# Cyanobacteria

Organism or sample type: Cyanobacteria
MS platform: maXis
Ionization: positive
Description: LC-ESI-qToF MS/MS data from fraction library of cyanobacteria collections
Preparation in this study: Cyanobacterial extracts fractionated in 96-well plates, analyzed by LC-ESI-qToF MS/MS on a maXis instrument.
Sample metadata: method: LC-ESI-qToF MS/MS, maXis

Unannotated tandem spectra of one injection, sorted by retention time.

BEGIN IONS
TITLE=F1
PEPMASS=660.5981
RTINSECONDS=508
660.5921 100
658.8979 7
658.5865 5
658.4717 5
657.5837 10
631.2083 5
612.3497 5
592.8239 5
591.5367 6
590.5391 6
547.4365 5
494.5731 5
456.8357 8
430.9237 5
420.8974 8
362.9328 5
354.3399 5
333.2845 6
332.2884 12
320.8679 6
291.2033 4
289.1352 4
252.8730 8
242.9226 5
226.9525 12
216.9184 6
158.9608 5
146.1341 6
END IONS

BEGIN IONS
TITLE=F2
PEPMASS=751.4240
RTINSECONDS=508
751.4260 9
749.5030 6
726.1616 7
723.4396 6
713.3924 13
712.3964 17
711.5669 8
711.3796 55
710.3819 52
709.3798 100
545.4313 7
544.9015 8
537.2579 6
520.3651 8
495.5767 9
494.5676 8
488.8048 6
440.2325 7
358.2357 6
352.8055 6
346.7863 7
335.1475 7
283.7087 7
261.2769 8
228.9649 8
226.9542 13
218.9210 8
148.0580 7
END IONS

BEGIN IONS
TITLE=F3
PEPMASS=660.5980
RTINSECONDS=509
660.5921 100
658.8930 9
657.5816 7
656.4328 7
598.4373 6
592.8110 8
590.5526 9
589.5329 11
533.2566 6
528.1899 7
521.8964 7
466.3326 6
456.8358 15
412.9121 6
380.2085 6
351.2837 15
332.2925 13
327.1326 10
321.8622 6
320.8648 11
305.1769 6
296.1284 8
252.8740 14
232.9060 7
226.9477 12
184.8918 8
170.1861 8
162.9529 8
END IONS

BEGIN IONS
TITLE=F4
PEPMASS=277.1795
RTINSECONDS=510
277.1774 100
275.1717 8
275.1288 7
254.0557 11
236.0451 6
171.9615 6
END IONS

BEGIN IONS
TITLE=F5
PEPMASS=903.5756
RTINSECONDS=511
901.4786 13
856.4166 14
838.8591 11
838.8130 14
807.6572 12
799.5664 11
770.8556 22
702.8682 11
651.4187 10
635.2897 12
634.8820 21
633.5100 10
571.1674 10
565.9754 10
520.2524 15
498.8955 14
495.5835 12
460.2214 10
430.9054 15
392.8900 10
362.9157 29
321.8583 10
313.2704 12
313.1942 13
307.2139 10
254.1675 12
228.9496 11
226.9505 100
END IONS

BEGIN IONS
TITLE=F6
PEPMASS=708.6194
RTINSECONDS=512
706.8059 28
706.6042 34
706.5419 26
706.4660 57
705.6308 29
705.5338 46
705.4237 38
697.8339 26
694.5307 26
693.7808 33
644.5339 59
627.5223 29
575.5944 25
557.4935 25
536.2488 29
495.5774 40
494.5702 62
432.9130 25
378.8971 28
364.9391 26
362.9230 43
336.9310 27
311.3088 25
302.1761 27
301.1667 37
226.9510 100
151.1102 25
127.1467 29
END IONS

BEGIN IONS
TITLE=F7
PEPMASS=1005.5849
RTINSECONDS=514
1003.7650 10
989.9210 8
968.4097 9
959.5530 9
940.5876 9
939.5854 27
938.5898 33
937.6887 8
937.5876 100
873.5565 8
838.8555 9
805.7583 9
796.5756 8
792.3401 9
754.6140 9
702.8707 12
659.3593 10
634.8838 9
566.8956 8
456.8444 8
430.9244 13
415.3258 8
362.9242 15
349.2368 8
226.9506 22
187.0294 9
159.9711 8
157.1467 10
END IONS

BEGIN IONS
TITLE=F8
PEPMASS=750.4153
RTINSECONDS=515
746.8373 17
746.6342 11
712.3786 46
712.1299 10
711.4821 12
711.3813 40
710.3835 47
709.3770 100
707.5007 10
693.3538 15
680.4784 11
534.3096 11
495.5638 11
494.5748 17
444.8633 10
430.8990 10
420.8240 10
373.8666 10
371.1660 11
363.3053 12
362.8236 10
339.2996 15
320.8596 17
315.0429 10
294.3136 11
230.9418 10
226.9503 21
134.0911 9
END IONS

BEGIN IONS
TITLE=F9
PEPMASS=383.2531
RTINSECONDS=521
345.2221 6
344.2180 49
343.2255 11
342.2211 100
340.2058 4
317.2163 11
315.2115 20
314.1781 4
289.1827 4
272.1638 4
259.1499 7
258.1306 4
257.1306 4
254.2980 4
250.1792 4
246.1409 5
231.1179 4
230.1086 4
220.0841 4
218.0133 4
216.9214 4
203.0891 4
191.1154 4
189.0711 12
186.9152 5
186.0281 4
175.0562 4
144.0795 4
END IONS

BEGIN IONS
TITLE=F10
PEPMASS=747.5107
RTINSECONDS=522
747.5010 100
744.8286 4
725.8349 3
711.3796 6
710.3820 6
709.3826 22
681.4418 3
614.5367 3
520.3336 2
519.2897 8
494.5652 8
473.1224 2
472.8824 3
471.2917 2
471.1091 4
470.2764 5
469.2752 9
447.2957 2
442.8675 3
430.9322 2
410.3037 2
294.2443 2
291.2374 3
285.2329 4
226.9512 3
203.1102 2
203.0591 2
158.9609 4
END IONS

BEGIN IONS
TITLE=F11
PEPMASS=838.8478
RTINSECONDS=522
838.8536 24
835.6272 10
834.6531 10
773.4014 9
771.0398 10
770.8961 10
702.8576 10
648.3297 11
647.8484 11
637.4361 15
636.4352 18
634.8710 23
612.8427 10
566.8885 32
498.8932 22
497.2770 10
448.3209 9
432.9061 10
430.9167 26
380.8997 9
362.9310 20
309.1255 9
303.2295 9
294.9352 18
229.0735 10
226.9503 100
158.9654 25
138.8997 11
END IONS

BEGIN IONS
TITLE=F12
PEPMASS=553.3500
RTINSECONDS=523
551.4376 10
550.6243 12
538.2939 6
536.8201 3
515.2954 6
499.2807 4
498.9962 3
498.2816 28
498.1784 4
497.5922 3
497.2769 100
496.8377 4
495.9819 3
481.4361 3
452.2063 3
443.2209 3
442.2227 6
441.2258 5
422.1971 4
366.8992 3
352.9014 5
352.7907 3
308.1151 3
284.8062 3
282.3160 3
253.0522 3
226.9550 4
216.9231 7
END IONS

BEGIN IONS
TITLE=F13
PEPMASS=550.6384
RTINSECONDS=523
548.3431 2
547.5672 3
547.3297 2
534.5628 2
513.2871 2
499.2888 5
498.2793 20
497.4981 2
497.3651 2
497.2782 100
477.3180 2
475.3038 3
470.7141 2
441.2178 8
430.8992 2
420.5139 2
385.1408 2
363.1740 4
362.9375 3
361.8766 2
235.0457 3
226.9475 2
226.2536 2
220.1432 2
214.1456 3
197.0406 3
156.0807 3
END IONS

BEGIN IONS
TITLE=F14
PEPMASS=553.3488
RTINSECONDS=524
551.8228 3
551.6290 8
551.4458 9
551.3555 2
550.6340 5
550.3743 2
515.2863 2
509.9796 2
500.2861 3
499.2824 7
498.2804 37
497.4832 2
497.2783 100
496.3851 2
494.2943 2
466.8356 2
443.2255 4
442.2200 4
441.2162 13
421.8862 3
415.3179 2
338.3360 2
311.2953 2
311.2426 2
298.3034 2
282.3166 2
226.9516 3
142.9361 2
END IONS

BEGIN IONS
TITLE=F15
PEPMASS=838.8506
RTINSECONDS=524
835.6224 11
834.6548 10
794.3730 9
770.8539 11
765.5447 10
759.6417 9
757.5367 8
702.8639 29
699.0187 8
638.4094 8
636.4211 18
634.8760 25
603.2672 8
584.4681 7
568.8965 8
566.8936 24
538.3288 9
533.2979 9
498.8973 16
494.5667 10
430.9140 21
366.9029 9
362.9247 22
280.2596 8
279.1944 9
226.9501 100
216.9217 8
158.9649 19
END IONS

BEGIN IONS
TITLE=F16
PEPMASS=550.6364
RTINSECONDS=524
547.6154 3
499.2892 3
498.2836 19
497.6053 5
497.5387 3
497.2775 100
496.8153 3
489.2406 3
482.3257 3
476.2924 5
475.2936 8
445.2244 3
442.2102 3
441.2180 13
385.1542 4
364.1707 3
307.0991 3
296.2928 3
292.1483 4
284.2890 5
283.3133 6
282.3125 3
282.2749 3
273.1679 3
270.3201 3
250.1130 3
191.1209 4
162.9402 3
END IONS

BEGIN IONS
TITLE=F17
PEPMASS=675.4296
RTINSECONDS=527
675.4216 100
673.7543 11
673.5123 16
673.3994 12
652.7296 9
640.9555 9
640.4819 12
637.4413 15
607.4434 13
606.5557 10
481.9156 10
472.8936 9
431.9060 9
430.9117 18
404.9049 12
379.9323 12
362.9272 10
336.9311 15
334.8118 10
242.9191 9
232.9060 15
226.9500 25
223.1562 11
200.9528 9
188.0649 10
158.9660 10
146.9723 8
146.1165 32
END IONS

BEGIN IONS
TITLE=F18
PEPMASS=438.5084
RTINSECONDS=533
438.5027 100
372.1906 8
371.1584 7
368.9836 9
305.1630 8
302.1732 7
301.1722 7
287.3072 7
215.2566 7
187.2228 8
184.8826 6
END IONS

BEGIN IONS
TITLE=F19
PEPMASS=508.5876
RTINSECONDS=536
508.5807 100
506.5581 14
506.5203 4
506.2579 3
505.5013 4
505.3425 3
464.5190 3
428.3415 3
424.8719 4
382.8951 4
354.8123 3
346.7940 3
336.8040 3
330.8149 5
306.8970 4
298.9024 3
284.3393 3
269.3100 4
265.2654 4
258.3033 4
255.0826 4
243.9351 4
226.9534 6
177.0092 5
102.0878 5
END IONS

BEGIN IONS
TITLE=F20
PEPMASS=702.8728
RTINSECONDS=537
684.4140 10
636.4122 16
635.8621 11
635.4158 12
634.4064 23
609.3538 11
566.8854 11
536.4600 8
532.2686 12
530.8405 8
499.9209 9
498.8998 34
448.3795 9
433.3647 9
432.9629 9
431.9227 11
430.9122 66
430.3000 11
391.1603 8
370.1772 9
362.9253 42
341.2415 9
319.2109 8
301.1913 17
283.1424 9
226.9513 100
158.9625 51
156.0309 9
END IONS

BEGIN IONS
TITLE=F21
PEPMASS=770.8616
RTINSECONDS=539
768.5227 11
767.5687 10
766.6074 9
702.8721 13
636.4186 15
635.4095 15
634.8794 30
634.4103 14
608.5088 11
567.8997 9
566.8862 15
499.9153 8
499.8852 21
498.9000 30
497.3919 10
450.8102 8
437.1557 10
431.9294 8
430.9096 49
365.2728 9
362.9258 12
264.1640 8
259.1161 8
233.1154 11
228.9553 13
226.9496 100
158.9632 13
134.1071 9
END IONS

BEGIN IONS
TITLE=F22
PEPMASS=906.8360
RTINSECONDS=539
904.6967 17
904.5436 12
903.5680 19
847.1172 10
835.4573 14
773.5279 10
770.8545 11
702.8725 35
634.8864 16
634.4246 10
611.2810 10
591.2623 10
566.8951 11
520.2409 10
498.8935 18
494.5661 16
459.3784 10
455.5556 13
424.3442 13
362.9246 22
294.9389 12
293.1184 10
266.9534 10
228.9527 17
227.9532 22
226.9508 100
186.0534 11
158.9600 16
END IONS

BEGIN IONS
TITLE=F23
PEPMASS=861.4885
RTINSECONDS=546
859.4597 29
738.4260 23
692.8288 31
605.2339 63
593.4052 24
585.2686 26
584.2496 23
583.2498 100
556.8888 33
554.4632 30
550.3887 23
549.4039 23
518.9635 23
475.0119 23
456.8315 23
441.3025 44
367.3073 28
362.9201 27
352.8928 32
330.0588 25
323.1861 28
318.8593 23
311.9315 24
226.9512 64
208.2021 24
200.9517 24
159.9638 22
158.9602 23
END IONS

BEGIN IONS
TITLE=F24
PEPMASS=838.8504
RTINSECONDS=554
836.5789 10
836.4488 11
835.6438 14
835.4559 9
834.6547 9
785.1801 7
773.3934 8
772.4107 9
770.8463 18
703.8676 11
702.8589 42
634.8768 27
615.4925 8
614.4771 12
613.4805 18
566.8881 39
565.3158 8
551.2899 8
509.2113 7
498.9081 21
431.9173 10
430.9130 27
363.9315 17
362.9238 21
298.9229 7
227.9692 7
226.9506 100
158.9631 19
END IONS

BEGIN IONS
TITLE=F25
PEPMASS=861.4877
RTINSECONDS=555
861.4839 100
859.7022 10
857.7354 9
849.8552 8
820.4644 9
794.4044 9
775.5062 11
725.6049 9
623.3481 9
585.8891 12
583.2520 30
533.3812 10
523.5897 8
497.8856 9
490.8317 8
452.9815 10
447.8999 8
430.9429 15
354.2766 8
320.8591 15
294.9414 10
286.9803 8
283.1729 9
230.9300 10
226.9532 26
168.9526 8
158.9610 9
133.1020 9
END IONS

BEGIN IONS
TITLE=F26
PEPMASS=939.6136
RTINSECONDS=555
939.6019 100
937.8365 8
937.7119 8
848.0864 7
779.6359 6
777.5523 5
770.8802 8
701.4106 6
688.1744 5
660.3615 8
659.3608 10
648.5278 5
634.8761 9
609.4481 6
605.2521 6
522.5944 11
430.9140 16
362.9312 7
305.1702 6
301.8277 6
294.9451 5
285.2365 5
246.1567 5
227.9604 6
226.9506 19
219.1346 6
158.9647 9
141.0946 7
END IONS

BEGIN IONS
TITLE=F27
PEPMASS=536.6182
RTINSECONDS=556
536.6138 100
534.5734 9
533.8271 9
529.8431 9
494.5338 7
492.5485 13
491.2243 8
468.2262 9
452.3887 7
448.2201 9
447.2135 8
435.2592 14
434.2152 7
418.1462 8
398.3500 9
353.6925 9
336.9430 10
313.3217 9
310.7411 7
300.3254 7
284.3319 10
284.2961 9
283.3203 7
271.3161 8
270.3040 7
264.9285 10
184.8936 9
163.1081 8
END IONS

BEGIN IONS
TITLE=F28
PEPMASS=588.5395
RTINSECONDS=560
588.5331 100
586.4862 20
586.3889 7
585.5623 8
585.4639 12
585.2947 7
551.5463 8
544.2322 8
524.8142 9
522.8965 8
503.4022 8
500.1476 9
498.8932 12
489.8082 7
484.3088 9
477.2564 8
472.9442 7
466.5291 7
451.2031 7
425.8605 7
420.8643 8
384.9106 8
336.9240 8
313.2717 9
227.9569 8
226.9512 16
184.8936 8
179.1710 10
END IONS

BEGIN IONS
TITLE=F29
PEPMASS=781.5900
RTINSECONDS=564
779.6369 40
779.5186 100
778.6205 36
777.6854 30
777.5868 32
648.5523 31
648.4293 44
566.5016 31
547.2130 35
539.2943 29
513.4372 31
506.9500 34
499.3782 33
498.8932 39
497.3026 51
486.3174 38
476.3311 50
447.8951 45
341.3116 30
314.7108 42
268.2787 32
264.1189 29
239.2482 29
231.1233 31
226.9496 51
215.1368 31
122.0991 38
109.1040 41
END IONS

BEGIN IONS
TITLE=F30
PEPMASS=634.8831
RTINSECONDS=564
634.8739 8
632.5693 13
632.5040 8
632.4451 23
622.4332 8
616.5975 8
598.9144 9
570.3215 9
567.9094 9
566.9328 11
566.8804 12
553.0201 8
551.5421 9
540.4689 8
480.5453 8
430.9140 57
396.2121 20
379.1908 14
375.2455 9
366.9753 9
362.9256 29
359.1894 9
226.9492 100
212.1926 8
175.1498 10
158.9640 23
105.0510 8
90.9715 11
END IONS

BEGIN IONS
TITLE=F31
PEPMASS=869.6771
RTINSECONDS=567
869.6666 100
867.6408 14
867.5562 12
856.5053 7
850.0113 8
785.6154 8
771.5538 8
718.4219 9
661.8085 8
636.4327 8
595.2856 11
594.2784 35
593.2719 33
592.2685 14
581.5176 11
566.8974 11
533.2479 12
430.9089 18
404.3186 8
362.9317 26
329.2998 8
324.0048 7
305.1665 7
276.1664 9
249.1603 8
242.9290 7
226.9498 33
177.1390 10
END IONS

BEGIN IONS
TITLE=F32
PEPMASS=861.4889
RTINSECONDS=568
861.4786 100
859.6973 5
859.6010 3
859.0515 3
858.7522 3
858.6372 2
857.6940 4
817.0426 3
797.5555 3
697.6790 3
654.4825 3
634.9406 3
622.4496 3
606.2419 4
605.2383 6
584.2511 4
583.2542 12
449.9034 3
430.9119 3
362.9221 5
323.0352 3
294.9487 5
242.9170 2
234.1413 2
226.9821 3
226.9517 5
158.9643 6
155.1053 3
END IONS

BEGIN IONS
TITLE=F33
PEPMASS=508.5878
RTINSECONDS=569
508.5808 100
506.5649 6
506.5293 4
505.3742 4
475.8112 4
465.5173 3
439.1901 4
302.1774 4
284.3366 3
284.2952 7
270.3188 6
268.3021 3
258.2714 3
256.3030 3
254.2826 4
226.9492 3
195.0623 4
184.8857 4
183.8264 3
121.0635 3
111.1134 4
END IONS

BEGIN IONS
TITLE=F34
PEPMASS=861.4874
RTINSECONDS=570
861.4773 100
859.7054 7
859.5427 4
858.8077 4
858.6364 4
823.4260 5
746.6865 4
742.4861 4
712.1254 5
672.5897 4
607.2504 6
606.2529 7
605.2371 7
585.2560 6
584.2540 5
583.2564 20
582.8580 5
535.2584 4
523.6126 5
494.5649 5
409.2162 5
388.8475 4
321.8626 4
294.9371 9
270.9818 6
226.9504 18
215.1459 4
213.1653 4
END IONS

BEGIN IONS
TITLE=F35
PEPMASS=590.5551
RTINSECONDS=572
588.5363 100
588.4416 13
588.3930 11
588.0823 10
587.6221 11
583.4098 12
574.6121 12
574.5528 23
544.7806 11
494.5641 14
466.5388 15
456.8013 12
353.6583 16
290.2802 12
285.1520 16
284.3023 12
282.3258 11
262.2571 10
262.0592 15
252.8823 12
250.8753 15
250.0406 12
220.2169 11
193.0462 14
184.8869 11
182.8934 18
158.9633 12
133.1041 10
END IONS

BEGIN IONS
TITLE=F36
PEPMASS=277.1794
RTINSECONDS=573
277.1770 100
275.1617 9
275.1283 8
258.1780 6
256.0535 9
254.0629 5
236.0538 5
214.0112 6
194.0019 6
191.0710 7
171.9612 5
169.9628 7
167.0766 5
END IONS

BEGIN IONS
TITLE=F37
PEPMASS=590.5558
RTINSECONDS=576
590.5469 100
588.5333 19
588.4362 3
587.5453 7
587.4698 3
573.4816 2
545.4448 2
525.3093 2
456.8403 2
431.9239 2
430.9137 2
412.3740 2
386.8617 2
351.2518 2
346.1378 2
336.2510 2
336.2120 2
335.2529 2
313.2687 2
310.9229 2
296.3303 2
264.2584 2
263.2558 2
263.1234 2
262.2489 3
231.2109 2
226.9493 4
115.1158 2
END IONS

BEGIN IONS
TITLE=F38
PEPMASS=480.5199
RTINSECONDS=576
480.5138 100
478.3877 2
477.6871 2
477.3348 2
477.3044 3
476.3787 2
463.2599 2
448.0844 3
442.3394 2
439.1392 2
438.0300 3
411.2875 3
354.3696 2
343.9085 3
340.3559 2
312.3262 3
284.2900 4
270.2773 2
263.1234 2
257.2658 4
256.2624 7
240.2805 3
230.2344 2
229.2319 2
228.2301 5
226.9578 3
163.9375 3
135.0029 2
END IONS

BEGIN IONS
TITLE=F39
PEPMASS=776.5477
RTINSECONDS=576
776.5368 100
773.3787 16
712.5861 18
708.6440 13
708.5850 12
706.3940 16
646.4451 13
637.4126 13
525.3312 18
520.2875 12
519.2947 12
499.3129 17
497.6005 13
497.3095 33
430.9087 12
421.3096 14
383.2218 14
341.3223 12
301.1705 12
270.9878 16
239.2357 12
231.0929 14
227.9600 13
227.0803 13
226.9544 34
200.9523 14
170.0042 17
128.0417 13
END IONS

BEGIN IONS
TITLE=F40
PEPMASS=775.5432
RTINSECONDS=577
775.5336 100
773.6471 3
773.5577 3
772.6526 5
771.6966 3
697.3458 3
642.4093 3
638.5297 4
637.4120 3
636.4391 4
568.9077 3
522.5912 5
520.2910 4
519.2883 12
498.9069 3
498.3058 5
497.3096 14
475.3410 3
430.9270 4
313.2741 4
302.1799 3
297.2423 3
293.1695 3
228.9561 4
226.9516 8
171.0751 3
125.1351 3
97.0319 3
END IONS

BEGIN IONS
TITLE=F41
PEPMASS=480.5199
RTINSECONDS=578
478.2223 24
477.3392 26
442.6994 27
441.3081 33
398.1705 20
381.2839 22
371.1581 21
340.3522 23
284.2942 17
257.2713 25
256.2635 100
230.2525 23
229.2353 19
228.2293 18
215.2243 20
211.0431 27
207.0174 18
201.2054 18
186.1810 21
149.1278 20
142.1578 23
116.0552 17
107.9656 23
102.0897 22
END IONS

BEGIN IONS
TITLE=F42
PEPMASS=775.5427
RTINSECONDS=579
775.5322 100
773.5705 7
773.3907 6
772.8539 8
772.5533 8
772.5123 6
709.5142 6
705.4857 7
613.9308 6
522.5920 6
519.2885 10
498.3042 7
497.3058 23
495.5669 6
465.3353 5
447.8945 6
444.8795 6
390.2275 6
369.2285 5
363.9499 6
314.2763 10
303.1874 6
301.2075 5
301.1668 7
298.3481 5
226.9454 21
216.9122 5
200.9456 6
END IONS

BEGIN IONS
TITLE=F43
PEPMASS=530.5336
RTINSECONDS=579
528.5446 20
528.4682 15
510.0417 19
498.9108 16
486.5231 15
467.8503 22
424.9695 15
362.9254 22
352.8312 14
323.9827 14
226.9495 100
158.9606 31
END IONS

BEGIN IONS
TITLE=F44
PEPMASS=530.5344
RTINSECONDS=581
528.5400 12
509.3409 10
488.4612 10
320.1217 13
292.2568 11
276.2719 12
261.1158 11
258.8853 12
226.9486 100
184.1443 11
158.9732 14
END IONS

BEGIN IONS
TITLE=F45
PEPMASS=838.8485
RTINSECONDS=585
835.4102 10
775.5151 13
770.8495 24
705.3915 19
703.8688 16
702.8633 43
675.3735 10
641.1226 12
638.4153 10
635.8871 11
634.8701 23
634.5679 13
603.5749 11
567.8920 11
566.8867 72
498.9008 29
472.9748 10
432.9027 11
430.9095 38
403.1625 10
362.9233 27
294.9400 15
227.9581 10
226.9500 100
175.0339 10
161.0781 11
158.9588 17
147.1197 11
END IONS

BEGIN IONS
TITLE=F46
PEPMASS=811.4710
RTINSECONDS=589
811.4615 100
809.5078 8
808.6413 5
607.4324 3
605.2340 3
585.2322 4
584.2617 8
583.2491 32
556.2266 9
555.2190 19
535.3038 5
534.3188 3
508.6007 3
474.9336 4
453.2819 4
384.9150 3
330.0260 3
329.0303 4
323.0452 4
305.1699 3
301.2088 7
288.9965 3
270.9901 6
269.9799 6
249.0032 4
200.9544 3
146.1194 6
133.0881 4
END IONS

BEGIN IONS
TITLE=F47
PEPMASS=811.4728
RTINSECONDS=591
809.7531 36
809.5121 38
809.3666 27
808.5662 24
807.5916 29
747.6207 28
745.5759 24
744.6578 31
743.8813 27
743.3874 36
676.6360 32
593.4711 28
585.2624 41
583.2484 100
556.2214 68
555.2200 85
451.3936 27
430.9091 54
362.9268 36
351.1921 24
304.2004 25
271.9826 37
270.9840 49
261.2188 26
242.9349 27
226.9508 58
146.1148 47
100.1085 25
END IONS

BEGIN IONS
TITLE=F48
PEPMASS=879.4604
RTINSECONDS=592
877.5417 8
875.5500 7
874.5256 7
814.4756 8
813.4601 20
812.4622 30
811.4594 100
811.3539 7
783.7175 7
778.6664 7
745.5311 8
725.2162 8
610.4437 9
597.2629 7
585.2547 7
584.2546 11
583.3797 7
583.2520 12
575.1740 10
362.9326 8
358.2071 8
299.1768 7
285.1749 8
273.1870 10
270.9891 8
226.9441 7
203.0954 7
100.0844 8
END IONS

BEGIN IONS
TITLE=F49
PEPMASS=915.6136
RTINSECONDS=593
915.6018 100
913.7041 9
912.6401 9
911.7544 9
911.5872 15
906.4420 9
788.5781 8
781.6072 8
754.5413 10
642.5079 11
641.1189 8
640.3038 11
639.3002 15
610.7535 9
579.2595 10
573.4854 9
566.8983 8
537.2244 9
528.2480 8
501.2335 9
495.5620 12
492.3347 11
488.8917 9
439.1422 8
430.9245 9
362.9220 10
226.9464 22
134.1045 8
END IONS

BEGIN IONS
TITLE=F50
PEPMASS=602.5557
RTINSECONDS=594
602.5470 100
600.3759 7
599.4648 6
599.3582 13
598.6312 6
567.5721 6
566.8776 4
565.9279 8
555.2825 6
503.5048 6
498.8824 7
484.4883 6
465.2065 6
447.9072 8
430.9244 6
364.9341 6
362.9277 10
313.0321 6
294.9544 5
267.0963 7
235.1283 8
226.9524 21
158.9630 6
END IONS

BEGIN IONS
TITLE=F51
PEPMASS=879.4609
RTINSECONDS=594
877.8670 7
877.7104 8
845.6111 6
837.6487 8
813.4560 10
812.4590 35
811.4587 100
683.5857 7
661.8278 7
660.8553 9
643.4171 7
627.4080 7
621.4665 6
583.2431 22
566.9037 7
557.9356 6
524.8143 8
463.3196 7
430.9231 6
401.2621 8
329.2306 8
307.2208 7
305.1660 6
270.9786 10
227.9568 10
226.9493 36
217.1028 6
200.9511 8
END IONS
